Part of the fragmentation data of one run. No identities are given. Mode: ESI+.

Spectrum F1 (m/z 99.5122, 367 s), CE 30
m/z=58.029, I=81
m/z=69.033, I=100
m/z=72.081, I=45
m/z=83.086, I=58

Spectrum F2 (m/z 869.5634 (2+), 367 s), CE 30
m/z=155.070, I=13
m/z=175.096, I=15
m/z=177.112, I=53
m/z=184.074, I=7
m/z=207.124, I=10
m/z=221.139, I=7
m/z=226.937, I=10
m/z=239.149, I=9
m/z=305.247, I=13
m/z=307.263, I=100
m/z=308.267, I=15
m/z=309.278, I=51
m/z=310.280, I=14
m/z=327.201, I=13

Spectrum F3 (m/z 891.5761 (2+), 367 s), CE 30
m/z=155.071, I=8
m/z=175.097, I=8
m/z=177.112, I=41
m/z=227.176, I=6
m/z=239.150, I=6
m/z=283.175, I=7
m/z=289.254, I=6
m/z=305.249, I=8
m/z=307.263, I=100
m/z=308.267, I=10
m/z=309.279, I=10
m/z=327.205, I=9
m/z=551.320, I=6
m/z=808.482, I=6

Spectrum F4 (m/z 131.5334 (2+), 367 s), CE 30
m/z=69.994, I=3
m/z=78.999, I=11
m/z=86.096, I=55
m/z=88.004, I=12
m/z=90.507, I=73
m/z=91.009, I=5
m/z=91.505, I=8
m/z=99.512, I=52
m/z=100.014, I=3
m/z=100.510, I=7
m/z=111.020, I=100
m/z=111.522, I=9
m/z=112.018, I=12
m/z=131.533, I=12

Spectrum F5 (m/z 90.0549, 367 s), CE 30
m/z=44.049, I=100
m/z=90.055, I=51

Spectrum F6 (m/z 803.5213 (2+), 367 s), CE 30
m/z=155.071, I=12
m/z=175.097, I=10
m/z=177.112, I=41
m/z=184.073, I=46
m/z=282.279, I=10
m/z=283.175, I=9
m/z=300.289, I=10
m/z=305.248, I=16
m/z=307.263, I=100
m/z=308.267, I=16
m/z=309.278, I=8
m/z=622.614, I=45
m/z=623.617, I=29
m/z=803.511, I=24

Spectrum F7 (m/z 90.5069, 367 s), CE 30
m/z=44.049, I=100
m/z=45.053, I=3
m/z=72.081, I=3

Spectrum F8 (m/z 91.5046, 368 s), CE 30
m/z=44.049, I=100
m/z=45.053, I=71
m/z=49.983, I=53

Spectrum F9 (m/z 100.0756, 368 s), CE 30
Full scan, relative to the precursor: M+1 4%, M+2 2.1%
m/z=59.060, I=3
m/z=100.076, I=100

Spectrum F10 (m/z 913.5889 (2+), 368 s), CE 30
m/z=155.070, I=15
m/z=175.097, I=9
m/z=177.112, I=36
m/z=221.139, I=5
m/z=283.175, I=7
m/z=289.251, I=6
m/z=307.263, I=100
m/z=308.266, I=14
m/z=309.279, I=44
m/z=310.282, I=7
m/z=331.177, I=5
m/z=830.490, I=5
m/z=831.486, I=6
m/z=831.993, I=5

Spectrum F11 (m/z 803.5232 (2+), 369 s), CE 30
m/z=155.070, I=11
m/z=177.112, I=45
m/z=184.073, I=43
m/z=195.123, I=8
m/z=282.278, I=11
m/z=283.174, I=11
m/z=300.290, I=12
m/z=305.247, I=12
m/z=307.263, I=100
m/z=308.267, I=12
m/z=309.278, I=9
m/z=622.613, I=45
m/z=623.615, I=30
m/z=803.534, I=27

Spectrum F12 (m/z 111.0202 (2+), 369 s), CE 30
m/z=69.994, I=6
m/z=78.999, I=39
m/z=83.997, I=10
m/z=88.004, I=25
m/z=90.507, I=100
m/z=91.009, I=5
m/z=91.505, I=10
m/z=99.512, I=62
m/z=100.014, I=5
m/z=111.020, I=74
m/z=115.964, I=11
m/z=131.533, I=7
m/z=133.974, I=6
m/z=138.980, I=7

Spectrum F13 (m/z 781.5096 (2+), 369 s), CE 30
m/z=155.070, I=11
m/z=175.096, I=12
m/z=177.112, I=44
m/z=184.074, I=8
m/z=199.096, I=8
m/z=239.149, I=12
m/z=283.176, I=9
m/z=287.147, I=7
m/z=305.248, I=12
m/z=307.263, I=100
m/z=308.266, I=16
m/z=309.278, I=22
m/z=327.201, I=8
m/z=552.333, I=7

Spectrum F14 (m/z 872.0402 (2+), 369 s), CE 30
m/z=177.111, I=28
m/z=307.263, I=91
m/z=309.279, I=100
m/z=393.211, I=28
m/z=437.234, I=36
m/z=481.261, I=51
m/z=525.288, I=58
m/z=569.313, I=47
m/z=613.343, I=27
m/z=1419.795, I=93
m/z=1420.783, I=49
m/z=1461.888, I=30
m/z=1505.910, I=36
m/z=1549.932, I=31

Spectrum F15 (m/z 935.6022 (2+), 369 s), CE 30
m/z=155.070, I=6
m/z=175.097, I=7
m/z=177.112, I=36
m/z=221.139, I=5
m/z=226.933, I=5
m/z=283.175, I=6
m/z=289.254, I=6
m/z=307.263, I=100
m/z=308.266, I=13
m/z=309.278, I=6
m/z=333.279, I=5
m/z=371.229, I=5
m/z=551.321, I=8
m/z=853.512, I=6

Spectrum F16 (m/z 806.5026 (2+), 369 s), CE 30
m/z=184.073, I=40
m/z=307.263, I=72
m/z=393.208, I=32
m/z=437.236, I=39
m/z=481.262, I=61
m/z=525.287, I=49
m/z=569.313, I=38
m/z=1287.714, I=100
m/z=1288.719, I=57
m/z=1329.799, I=27
m/z=1331.752, I=29
m/z=1373.839, I=34
m/z=1374.832, I=24
m/z=1417.865, I=37

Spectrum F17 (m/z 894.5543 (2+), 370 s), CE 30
m/z=307.263, I=99
m/z=393.210, I=34
m/z=437.236, I=40
m/z=481.262, I=57
m/z=525.287, I=60
m/z=569.315, I=67
m/z=613.341, I=46
m/z=1463.821, I=100
m/z=1464.823, I=67
m/z=1505.925, I=32
m/z=1507.864, I=26
m/z=1549.944, I=37
m/z=1593.979, I=32
m/z=1594.971, I=27

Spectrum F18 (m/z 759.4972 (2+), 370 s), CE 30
m/z=155.071, I=6
m/z=175.097, I=5
m/z=177.112, I=21
m/z=184.073, I=100
m/z=226.941, I=4
m/z=239.149, I=4
m/z=283.175, I=5
m/z=305.247, I=5
m/z=307.263, I=50
m/z=308.264, I=7
m/z=313.273, I=37
m/z=314.277, I=10
m/z=339.290, I=6
m/z=604.539, I=6

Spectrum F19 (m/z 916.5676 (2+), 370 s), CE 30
m/z=307.263, I=53
m/z=309.279, I=28
m/z=437.237, I=18
m/z=481.263, I=26
m/z=525.288, I=30
m/z=569.315, I=26
m/z=613.340, I=22
m/z=916.566, I=100
m/z=1507.847, I=49
m/z=1508.849, I=35
m/z=1549.941, I=14
m/z=1593.973, I=16
m/z=1638.005, I=15
m/z=1638.991, I=15

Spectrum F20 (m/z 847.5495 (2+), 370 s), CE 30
m/z=175.096, I=9
m/z=177.112, I=34
m/z=239.149, I=10
m/z=264.268, I=15
m/z=282.279, I=38
m/z=283.282, I=11
m/z=300.289, I=15
m/z=307.263, I=100
m/z=308.266, I=15
m/z=310.312, I=8
m/z=648.628, I=19
m/z=649.630, I=12
m/z=666.639, I=86
m/z=667.643, I=64

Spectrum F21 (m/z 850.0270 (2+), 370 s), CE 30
m/z=307.263, I=89
m/z=393.210, I=28
m/z=437.236, I=34
m/z=481.262, I=50
m/z=525.289, I=54
m/z=569.314, I=51
m/z=613.340, I=27
m/z=1375.768, I=100
m/z=1376.763, I=48
m/z=1417.868, I=31
m/z=1419.805, I=30
m/z=1461.894, I=37
m/z=1505.909, I=30
m/z=1549.934, I=27

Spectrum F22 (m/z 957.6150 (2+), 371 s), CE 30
m/z=155.070, I=13
m/z=175.096, I=9
m/z=177.112, I=35
m/z=199.096, I=6
m/z=221.138, I=7
m/z=239.149, I=6
m/z=283.175, I=6
m/z=289.252, I=6
m/z=307.263, I=100
m/z=308.266, I=13
m/z=309.279, I=68
m/z=875.011, I=7
m/z=875.515, I=14
m/z=876.021, I=6

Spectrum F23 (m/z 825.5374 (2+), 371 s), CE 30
m/z=155.070, I=9
m/z=175.097, I=7
m/z=177.112, I=34
m/z=184.073, I=51
m/z=185.077, I=7
m/z=195.123, I=5
m/z=221.138, I=5
m/z=239.149, I=8
m/z=283.175, I=9
m/z=287.150, I=5
m/z=307.263, I=100
m/z=308.266, I=15
m/z=309.279, I=26
m/z=331.174, I=5

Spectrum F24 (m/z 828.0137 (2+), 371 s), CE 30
m/z=165.113, I=29
m/z=307.263, I=79
m/z=309.278, I=79
m/z=393.210, I=27
m/z=437.235, I=40
m/z=481.261, I=51
m/z=525.289, I=51
m/z=569.315, I=35
m/z=1331.740, I=100
m/z=1332.738, I=45
m/z=1373.832, I=30
m/z=1375.773, I=34
m/z=1417.870, I=32
m/z=1461.888, I=32

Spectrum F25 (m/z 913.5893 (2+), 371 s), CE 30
m/z=155.070, I=10
m/z=175.096, I=7
m/z=177.112, I=36
m/z=199.097, I=5
m/z=221.138, I=6
m/z=239.149, I=6
m/z=283.175, I=7
m/z=289.252, I=6
m/z=307.263, I=100
m/z=308.266, I=19
m/z=309.279, I=37
m/z=310.283, I=7
m/z=327.201, I=6
m/z=337.310, I=5

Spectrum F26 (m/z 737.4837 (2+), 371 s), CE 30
m/z=155.071, I=11
m/z=163.149, I=5
m/z=175.096, I=7
m/z=177.112, I=35
m/z=184.073, I=6
m/z=195.122, I=6
m/z=199.096, I=8
m/z=239.148, I=10
m/z=283.176, I=9
m/z=307.263, I=100
m/z=308.266, I=13
m/z=309.278, I=16
m/z=331.175, I=5
m/z=433.232, I=9

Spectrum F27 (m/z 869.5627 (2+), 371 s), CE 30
m/z=155.070, I=11
m/z=175.097, I=8
m/z=177.112, I=36
m/z=195.122, I=5
m/z=199.096, I=5
m/z=221.138, I=6
m/z=239.149, I=7
m/z=283.176, I=8
m/z=289.254, I=6
m/z=307.263, I=100
m/z=308.267, I=14
m/z=309.278, I=29
m/z=327.202, I=6
m/z=375.201, I=5

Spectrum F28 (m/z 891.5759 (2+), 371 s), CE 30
m/z=155.071, I=7
m/z=175.096, I=8
m/z=177.112, I=33
m/z=199.097, I=4
m/z=221.139, I=5
m/z=239.149, I=4
m/z=283.173, I=7
m/z=289.252, I=5
m/z=307.263, I=100
m/z=308.267, I=12
m/z=309.279, I=5
m/z=327.200, I=5
m/z=351.291, I=5
m/z=809.487, I=5

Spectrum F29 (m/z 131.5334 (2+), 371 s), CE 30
m/z=78.999, I=9
m/z=86.096, I=47
m/z=88.004, I=13
m/z=90.507, I=61
m/z=91.009, I=4
m/z=91.505, I=8
m/z=99.512, I=50
m/z=100.014, I=3
m/z=100.510, I=6
m/z=111.020, I=100
m/z=111.522, I=8
m/z=112.018, I=14
m/z=131.533, I=13
m/z=138.980, I=3

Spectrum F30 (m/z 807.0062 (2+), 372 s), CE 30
m/z=184.074, I=32
m/z=307.263, I=68
m/z=437.236, I=30
m/z=481.262, I=47
m/z=525.286, I=40
m/z=569.312, I=28
m/z=1287.719, I=54
m/z=1288.717, I=100
m/z=1289.722, I=44
m/z=1330.819, I=27
m/z=1332.745, I=32
m/z=1374.840, I=34
m/z=1418.867, I=38
m/z=1462.885, I=30

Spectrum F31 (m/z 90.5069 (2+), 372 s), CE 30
m/z=44.049, I=100
m/z=72.081, I=3

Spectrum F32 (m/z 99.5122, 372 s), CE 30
m/z=58.029, I=91
m/z=69.033, I=100
m/z=82.065, I=49
m/z=83.086, I=92

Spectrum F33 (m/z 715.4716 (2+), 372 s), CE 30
m/z=155.070, I=12
m/z=175.097, I=11
m/z=177.112, I=37
m/z=199.097, I=10
m/z=226.937, I=10
m/z=239.149, I=11
m/z=243.123, I=10
m/z=282.279, I=13
m/z=306.279, I=50
m/z=307.263, I=100
m/z=308.266, I=18
m/z=309.278, I=11
m/z=331.175, I=8
m/z=339.290, I=14

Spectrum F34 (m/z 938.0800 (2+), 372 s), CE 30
m/z=307.263, I=92
m/z=393.209, I=26
m/z=437.235, I=26
m/z=481.261, I=35
m/z=525.289, I=46
m/z=569.313, I=38
m/z=613.340, I=37
m/z=657.367, I=25
m/z=1551.872, I=100
m/z=1552.878, I=59
m/z=1593.964, I=24
m/z=1595.885, I=28
m/z=1638.008, I=32
m/z=1682.024, I=28

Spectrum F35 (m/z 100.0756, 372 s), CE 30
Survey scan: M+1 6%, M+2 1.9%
m/z=59.060, I=4
m/z=100.076, I=100

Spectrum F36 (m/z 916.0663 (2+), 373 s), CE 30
m/z=307.263, I=80
m/z=308.267, I=25
m/z=309.278, I=41
m/z=437.236, I=27
m/z=481.261, I=40
m/z=525.287, I=38
m/z=569.313, I=36
m/z=613.338, I=27
m/z=1507.848, I=50
m/z=1508.848, I=100
m/z=1509.849, I=43
m/z=1550.956, I=24
m/z=1552.883, I=27
m/z=1594.974, I=24

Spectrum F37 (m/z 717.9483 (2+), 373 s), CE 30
m/z=184.073, I=53
m/z=282.280, I=54
m/z=306.279, I=100
m/z=307.278, I=97
m/z=308.297, I=67
m/z=393.209, I=30
m/z=437.237, I=35
m/z=481.262, I=31
m/z=577.518, I=60
m/z=1111.607, I=99
m/z=1112.606, I=48
m/z=1155.639, I=50
m/z=1156.641, I=35
m/z=1197.735, I=28

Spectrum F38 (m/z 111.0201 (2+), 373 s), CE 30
m/z=69.994, I=7
m/z=78.999, I=42
m/z=83.997, I=13
m/z=88.004, I=26
m/z=90.507, I=100
m/z=91.009, I=7
m/z=91.505, I=9
m/z=99.512, I=56
m/z=100.510, I=5
m/z=111.020, I=67
m/z=115.964, I=11
m/z=131.533, I=6
m/z=133.974, I=6
m/z=138.980, I=8

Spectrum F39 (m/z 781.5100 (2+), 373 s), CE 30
m/z=155.070, I=10
m/z=175.097, I=7
m/z=177.112, I=33
m/z=195.123, I=6
m/z=221.139, I=5
m/z=239.149, I=7
m/z=243.123, I=6
m/z=283.175, I=8
m/z=287.150, I=6
m/z=307.263, I=100
m/z=308.268, I=12
m/z=309.279, I=17
m/z=327.198, I=7
m/z=331.176, I=5

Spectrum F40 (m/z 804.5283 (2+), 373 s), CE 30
m/z=155.071, I=12
m/z=175.096, I=8
m/z=177.112, I=31
m/z=184.073, I=16
m/z=195.121, I=7
m/z=239.149, I=11
m/z=283.175, I=9
m/z=287.149, I=7
m/z=289.252, I=6
m/z=307.263, I=100
m/z=308.267, I=35
m/z=309.276, I=10
m/z=623.619, I=15
m/z=624.614, I=7

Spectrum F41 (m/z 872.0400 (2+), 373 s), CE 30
m/z=307.263, I=84
m/z=309.278, I=25
m/z=393.210, I=23
m/z=437.236, I=25
m/z=481.262, I=35
m/z=525.288, I=41
m/z=569.314, I=34
m/z=613.341, I=21
m/z=1419.793, I=100
m/z=1420.786, I=49
m/z=1461.898, I=20
m/z=1463.819, I=32
m/z=1505.914, I=25
m/z=1549.944, I=25

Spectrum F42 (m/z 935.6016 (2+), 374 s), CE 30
m/z=155.070, I=6
m/z=175.096, I=6
m/z=177.112, I=28
m/z=221.139, I=5
m/z=283.176, I=5
m/z=289.253, I=6
m/z=307.263, I=100
m/z=308.267, I=16
m/z=327.202, I=5
m/z=351.291, I=5
m/z=852.511, I=6
m/z=853.012, I=6
m/z=853.507, I=10
m/z=854.014, I=6

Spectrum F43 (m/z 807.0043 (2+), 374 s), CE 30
m/z=307.263, I=73
m/z=308.267, I=24
m/z=393.210, I=20
m/z=437.236, I=27
m/z=481.262, I=33
m/z=525.288, I=31
m/z=1287.715, I=44
m/z=1288.718, I=100
m/z=1289.719, I=38
m/z=1331.774, I=21
m/z=1332.743, I=41
m/z=1374.843, I=27
m/z=1418.870, I=29
m/z=1462.890, I=21

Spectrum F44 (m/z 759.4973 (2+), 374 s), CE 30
m/z=155.071, I=9
m/z=175.096, I=8
m/z=177.112, I=32
m/z=184.073, I=86
m/z=195.122, I=8
m/z=239.149, I=8
m/z=283.176, I=7
m/z=287.148, I=8
m/z=307.263, I=100
m/z=308.267, I=13
m/z=313.273, I=36
m/z=314.277, I=11
m/z=339.290, I=8
m/z=759.487, I=13

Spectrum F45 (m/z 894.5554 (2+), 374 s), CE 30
m/z=307.263, I=81
m/z=437.236, I=24
m/z=481.262, I=35
m/z=525.288, I=40
m/z=569.315, I=34
m/z=613.341, I=20
m/z=1463.821, I=100
m/z=1464.818, I=67
m/z=1465.819, I=21
m/z=1505.923, I=21
m/z=1507.855, I=28
m/z=1508.846, I=20
m/z=1549.937, I=20
m/z=1593.974, I=22

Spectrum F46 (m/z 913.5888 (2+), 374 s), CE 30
m/z=155.070, I=8
m/z=175.097, I=7
m/z=177.112, I=32
m/z=239.149, I=7
m/z=283.175, I=7
m/z=289.253, I=7
m/z=307.263, I=100
m/z=308.267, I=38
m/z=309.278, I=23
m/z=310.281, I=6
m/z=327.199, I=6
m/z=830.488, I=7
m/z=830.982, I=6
m/z=915.572, I=8

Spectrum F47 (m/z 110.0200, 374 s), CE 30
m/z=42.034, I=13
m/z=68.993, I=7
m/z=69.994, I=2
m/z=77.999, I=53
m/z=78.999, I=16
m/z=82.997, I=2
m/z=83.997, I=2
m/z=87.004, I=29
m/z=88.004, I=24
m/z=89.008, I=15
m/z=90.008, I=8
m/z=98.014, I=5
m/z=99.013, I=3
m/z=110.020, I=100

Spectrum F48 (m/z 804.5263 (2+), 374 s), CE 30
m/z=155.070, I=10
m/z=175.097, I=8
m/z=177.112, I=36
m/z=184.073, I=13
m/z=195.121, I=7
m/z=239.149, I=12
m/z=283.175, I=9
m/z=287.149, I=6
m/z=307.263, I=100
m/z=308.267, I=40
m/z=309.277, I=10
m/z=375.203, I=5
m/z=623.616, I=14
m/z=624.617, I=6

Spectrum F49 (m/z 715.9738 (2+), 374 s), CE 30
m/z=155.070, I=5
m/z=177.112, I=16
m/z=195.122, I=5
m/z=199.096, I=5
m/z=239.149, I=6
m/z=282.279, I=25
m/z=306.279, I=100
m/z=307.263, I=51
m/z=308.266, I=9
m/z=309.278, I=5
m/z=313.274, I=19
m/z=327.203, I=3
m/z=341.307, I=4
m/z=575.503, I=3

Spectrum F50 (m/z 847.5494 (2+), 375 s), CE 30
m/z=155.070, I=8
m/z=175.096, I=6
m/z=177.112, I=33
m/z=239.149, I=8
m/z=264.268, I=6
m/z=282.279, I=18
m/z=283.175, I=7
m/z=300.290, I=7
m/z=307.263, I=100
m/z=308.267, I=13
m/z=648.630, I=9
m/z=649.632, I=7
m/z=666.639, I=47
m/z=667.644, I=34

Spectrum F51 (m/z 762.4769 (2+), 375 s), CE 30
m/z=184.073, I=100
m/z=185.077, I=14
m/z=307.263, I=27
m/z=393.209, I=9
m/z=437.235, I=11
m/z=457.233, I=11
m/z=481.262, I=14
m/z=525.288, I=11
m/z=1199.661, I=37
m/z=1200.661, I=22
m/z=1243.691, I=19
m/z=1244.696, I=12
m/z=1329.811, I=10
m/z=1373.832, I=8

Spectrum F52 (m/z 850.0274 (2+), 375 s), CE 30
m/z=307.263, I=71
m/z=349.184, I=16
m/z=393.211, I=18
m/z=437.237, I=23
m/z=481.262, I=29
m/z=525.289, I=32
m/z=569.315, I=24
m/z=1375.767, I=100
m/z=1376.767, I=49
m/z=1417.866, I=20
m/z=1419.795, I=36
m/z=1420.794, I=17
m/z=1461.891, I=25
m/z=1505.919, I=21

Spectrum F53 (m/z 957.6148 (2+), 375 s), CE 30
m/z=155.070, I=7
m/z=175.097, I=8
m/z=177.112, I=30
m/z=221.138, I=6
m/z=239.149, I=5
m/z=289.252, I=6
m/z=307.263, I=100
m/z=308.266, I=16
m/z=309.278, I=16
m/z=327.202, I=5
m/z=351.290, I=5
m/z=874.526, I=8
m/z=875.024, I=5
m/z=876.021, I=7

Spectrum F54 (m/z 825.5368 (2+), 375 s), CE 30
m/z=155.070, I=8
m/z=175.096, I=6
m/z=177.112, I=26
m/z=184.073, I=24
m/z=195.123, I=4
m/z=221.139, I=4
m/z=239.149, I=6
m/z=243.124, I=5
m/z=283.174, I=7
m/z=289.252, I=5
m/z=307.263, I=100
m/z=308.266, I=12
m/z=309.278, I=10
m/z=327.202, I=6

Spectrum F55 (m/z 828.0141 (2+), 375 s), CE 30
m/z=307.263, I=71
m/z=437.235, I=21
m/z=481.261, I=29
m/z=525.288, I=28
m/z=569.314, I=21
m/z=1331.739, I=100
m/z=1332.744, I=44
m/z=1373.834, I=16
m/z=1375.765, I=38
m/z=1376.764, I=17
m/z=1417.871, I=20
m/z=1461.891, I=21
m/z=1462.897, I=15
m/z=1505.918, I=15

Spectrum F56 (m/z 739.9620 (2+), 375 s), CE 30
m/z=306.279, I=100
m/z=307.263, I=43
m/z=309.279, I=45
m/z=393.209, I=13
m/z=437.235, I=18
m/z=481.261, I=24
m/z=525.289, I=15
m/z=1155.634, I=73
m/z=1156.639, I=31
m/z=1199.660, I=44
m/z=1200.659, I=19
m/z=1241.766, I=14
m/z=1285.788, I=17
m/z=1329.810, I=14

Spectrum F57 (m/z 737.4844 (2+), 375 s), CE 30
m/z=155.070, I=12
m/z=175.095, I=7
m/z=177.112, I=34
m/z=195.123, I=9
m/z=199.096, I=6
m/z=239.149, I=11
m/z=243.122, I=7
m/z=245.226, I=6
m/z=263.237, I=5
m/z=283.175, I=6
m/z=307.263, I=100
m/z=308.267, I=15
m/z=309.278, I=13
m/z=327.201, I=5

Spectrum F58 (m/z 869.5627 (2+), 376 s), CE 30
m/z=155.070, I=7
m/z=175.096, I=7
m/z=177.112, I=27
m/z=195.122, I=4
m/z=221.138, I=5
m/z=239.149, I=7
m/z=243.123, I=4
m/z=283.175, I=8
m/z=289.253, I=5
m/z=307.263, I=100
m/z=308.267, I=14
m/z=309.279, I=9
m/z=327.200, I=5
m/z=351.289, I=5

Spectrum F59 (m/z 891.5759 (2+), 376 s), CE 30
m/z=155.070, I=7
m/z=175.097, I=6
m/z=177.112, I=29
m/z=195.122, I=4
m/z=199.097, I=3
m/z=221.138, I=4
m/z=239.149, I=5
m/z=283.176, I=6
m/z=289.253, I=5
m/z=307.263, I=100
m/z=308.267, I=19
m/z=309.277, I=7
m/z=327.201, I=5
m/z=331.175, I=4

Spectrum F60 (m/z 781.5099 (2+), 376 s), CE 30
m/z=155.071, I=11
m/z=175.096, I=9
m/z=177.112, I=35
m/z=184.074, I=16
m/z=195.123, I=6
m/z=199.096, I=5
m/z=239.149, I=10
m/z=264.270, I=12
m/z=283.175, I=7
m/z=287.150, I=8
m/z=307.263, I=100
m/z=308.267, I=41
m/z=309.277, I=15
m/z=310.281, I=6

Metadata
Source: Lacticaseibacillus casei
Instrument: Thermo Orbitrap Exploris 120
Genotype: evolved strain
Dose: 1.5 mM
Method: positive ion mode, reversed phase
Material: bacterial cells
Treatment: hydrogen peroxide oxidative stress
Medium: MRS
Time: 2 hours
Title: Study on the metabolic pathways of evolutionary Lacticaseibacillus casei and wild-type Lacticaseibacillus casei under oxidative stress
